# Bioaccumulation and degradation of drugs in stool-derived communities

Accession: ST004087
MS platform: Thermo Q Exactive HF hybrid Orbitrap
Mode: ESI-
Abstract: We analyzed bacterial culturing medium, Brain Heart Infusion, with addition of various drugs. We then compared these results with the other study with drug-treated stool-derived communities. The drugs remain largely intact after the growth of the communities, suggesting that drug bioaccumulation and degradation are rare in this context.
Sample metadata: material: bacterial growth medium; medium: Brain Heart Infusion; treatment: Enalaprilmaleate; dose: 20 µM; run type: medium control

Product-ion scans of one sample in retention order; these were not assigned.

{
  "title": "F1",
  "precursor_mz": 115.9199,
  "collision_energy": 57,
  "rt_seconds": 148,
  "mz": [99.925,115.920],
  "intensity": [81,100]
}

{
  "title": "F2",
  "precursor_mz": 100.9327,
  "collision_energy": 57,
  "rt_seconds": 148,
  "mz": [72.993,74.070,100.933],
  "intensity": [21,20,100]
}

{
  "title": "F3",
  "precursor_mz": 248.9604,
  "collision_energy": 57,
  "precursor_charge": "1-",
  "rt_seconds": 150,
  "mz": [112.985,180.973],
  "intensity": [100,3]
}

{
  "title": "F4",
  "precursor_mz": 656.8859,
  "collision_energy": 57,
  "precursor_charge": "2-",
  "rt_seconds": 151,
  "mz": [112.985,114.540,115.734,235.859,248.960,285.159],
  "intensity": [100,25,26,32,74,31]
}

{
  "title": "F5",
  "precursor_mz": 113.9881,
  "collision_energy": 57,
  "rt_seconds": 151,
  "mz": [53.573,55.929,57.313,62.581,97.930],
  "intensity": [58,44,46,53,100]
}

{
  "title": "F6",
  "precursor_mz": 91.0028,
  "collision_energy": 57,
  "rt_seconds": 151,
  "mz": [55.656,61.657,66.536],
  "intensity": [92,86,100]
}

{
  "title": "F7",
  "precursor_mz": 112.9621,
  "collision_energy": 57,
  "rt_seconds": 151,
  "mz": [52.229,68.995,71.144,85.804,92.635],
  "intensity": [49,100,46,45,47]
}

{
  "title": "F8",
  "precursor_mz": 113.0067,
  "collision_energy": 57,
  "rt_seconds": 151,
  "mz": [53.807,56.171,59.600,63.094,68.995,84.015,104.706],
  "intensity": [77,62,79,65,100,90,79]
}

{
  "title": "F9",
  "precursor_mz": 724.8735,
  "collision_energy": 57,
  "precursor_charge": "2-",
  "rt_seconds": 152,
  "mz": [112.985,210.609,237.672,302.559,316.946,409.981,463.059,680.735,1311.099],
  "intensity": [100,36,38,55,67,50,46,41,47]
}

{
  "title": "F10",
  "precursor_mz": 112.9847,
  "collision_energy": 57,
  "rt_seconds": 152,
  "mz": [54.404,54.621,55.752,59.671,87.487,88.166],
  "intensity": [100,84,81,88,90,86]
}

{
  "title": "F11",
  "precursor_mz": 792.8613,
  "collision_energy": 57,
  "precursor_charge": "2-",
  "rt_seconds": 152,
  "mz": [138.936,220.575,243.142,553.080],
  "intensity": [96,92,100,86]
}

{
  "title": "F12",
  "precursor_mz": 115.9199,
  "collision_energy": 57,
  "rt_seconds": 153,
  "mz": [99.925,115.920],
  "intensity": [72,100]
}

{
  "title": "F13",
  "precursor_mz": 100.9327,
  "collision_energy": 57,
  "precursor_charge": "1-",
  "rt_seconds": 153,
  "mz": [73.029,82.977,100.933],
  "intensity": [7,5,100]
}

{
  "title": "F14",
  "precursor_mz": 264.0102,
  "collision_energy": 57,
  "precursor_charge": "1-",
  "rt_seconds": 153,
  "mz": [70.967,128.005,128.034,196.022],
  "intensity": [5,5,100,45]
}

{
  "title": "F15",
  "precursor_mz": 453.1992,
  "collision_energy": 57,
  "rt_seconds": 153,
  "mz": [112.985,128.035,180.972,198.776,248.961,403.693,453.199],
  "intensity": [100,21,21,8,45,9,47]
}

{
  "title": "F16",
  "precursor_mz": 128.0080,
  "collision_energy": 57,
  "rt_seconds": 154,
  "mz": [82.029,113.850,128.011],
  "intensity": [100,49,84]
}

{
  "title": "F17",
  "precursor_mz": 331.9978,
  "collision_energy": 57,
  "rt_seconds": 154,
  "mz": [116.946,127.100,128.034,196.022],
  "intensity": [9,7,100,41]
}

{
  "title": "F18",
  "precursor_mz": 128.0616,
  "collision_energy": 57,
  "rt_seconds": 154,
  "mz": [54.892,82.029,128.063],
  "intensity": [31,100,48]
}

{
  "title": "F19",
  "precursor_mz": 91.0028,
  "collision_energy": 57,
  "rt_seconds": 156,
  "mz": [52.176,65.131,65.600,69.235,70.393,73.813],
  "intensity": [95,92,100,95,88,95]
}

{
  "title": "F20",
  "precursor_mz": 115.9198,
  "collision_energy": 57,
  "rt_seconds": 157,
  "mz": [97.024,99.925,115.920],
  "intensity": [3,71,100]
}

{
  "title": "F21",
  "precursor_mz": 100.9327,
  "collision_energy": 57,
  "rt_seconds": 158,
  "mz": [76.918,91.003,100.933],
  "intensity": [15,17,100]
}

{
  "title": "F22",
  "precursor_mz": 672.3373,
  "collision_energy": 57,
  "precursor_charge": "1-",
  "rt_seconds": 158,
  "mz": [50.947,113.071,180.114,672.340],
  "intensity": [14,32,17,100]
}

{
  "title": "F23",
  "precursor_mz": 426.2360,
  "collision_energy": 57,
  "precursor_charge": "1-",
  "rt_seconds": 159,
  "mz": [84.043,113.071,124.141,124.878,127.051,164.097,180.114,236.976,426.236],
  "intensity": [8,16,8,7,16,7,18,9,100]
}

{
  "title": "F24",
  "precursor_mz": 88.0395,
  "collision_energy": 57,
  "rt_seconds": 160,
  "mz": [54.507,78.274,88.040],
  "intensity": [2,2,100]
}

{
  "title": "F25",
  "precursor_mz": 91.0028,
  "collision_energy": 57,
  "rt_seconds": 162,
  "mz": [59.948,60.683,64.972,66.059,74.237],
  "intensity": [100,81,91,84,78]
}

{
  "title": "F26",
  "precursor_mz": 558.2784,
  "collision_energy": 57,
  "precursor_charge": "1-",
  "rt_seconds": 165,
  "mz": [176.808,241.207,447.447,514.248,558.277],
  "intensity": [38,41,39,72,100]
}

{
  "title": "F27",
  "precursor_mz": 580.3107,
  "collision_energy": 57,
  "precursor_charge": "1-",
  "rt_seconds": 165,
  "mz": [73.922,169.861,489.284,497.776,580.312],
  "intensity": [22,23,23,22,100]
}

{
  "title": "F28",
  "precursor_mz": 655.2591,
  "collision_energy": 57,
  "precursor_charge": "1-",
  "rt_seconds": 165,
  "mz": [105.092,128.034,210.869,517.960,655.257],
  "intensity": [20,21,18,18,100]
}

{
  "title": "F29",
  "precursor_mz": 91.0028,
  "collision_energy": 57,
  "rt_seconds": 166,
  "mz": [60.632,65.560,67.247,86.842],
  "intensity": [80,75,97,100]
}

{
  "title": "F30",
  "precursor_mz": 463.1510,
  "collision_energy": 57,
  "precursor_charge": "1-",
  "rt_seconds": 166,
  "mz": [89.988,127.051,132.030,347.139,348.123,463.150],
  "intensity": [23,36,29,30,39,100]
}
